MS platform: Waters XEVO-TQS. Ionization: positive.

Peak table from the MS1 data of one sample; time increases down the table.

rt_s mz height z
296 56.191 3.6e6 -
297 112.292 7.9e6 -
297 112.356 5.5e6 -
297 143.415 4.1e6 -
297 604.226 3.7e6 -
298 112.100 9.4e6 -
298 143.351 4.0e6 -
299 123.115 4.1e6 -
300 153.021 3.6e6 -
301 143.159 5.0e6 -
301 124.204 3.6e6 -
301 123.947 3.5e6 -
302 152.189 1.4e7 -
302 151.548 9.4e6 -
302 406.074 3.5e6 -
302 405.946 3.1e6 -
303 151.804 1.6e7 -
303 406.586 3.5e6 -
303 149.115 3.1e6 -
304 151.868 1.4e7 -
304 152.253 1.3e7 -
304 151.932 1.2e7 -
304 143.095 5.5e6 -
304 142.775 4.5e6 -
304 142.711 4.1e6 -
304 364.136 3.4e6 -
305 152.124 1.4e7 -
305 151.612 1.4e7 -
305 152.381 1.0e7 -
305 143.031 6.6e6 -
305 406.138 3.3e6 -
305 153.341 3.3e6 -
305 175.306 3.2e6 -
305 405.882 3.2e6 -
305 364.200 3.1e6 -
306 152.060 1.5e7 -
306 151.996 1.4e7 -
306 151.676 1.1e7 -
306 152.445 4.9e6 -
306 406.010 4.1e6 -
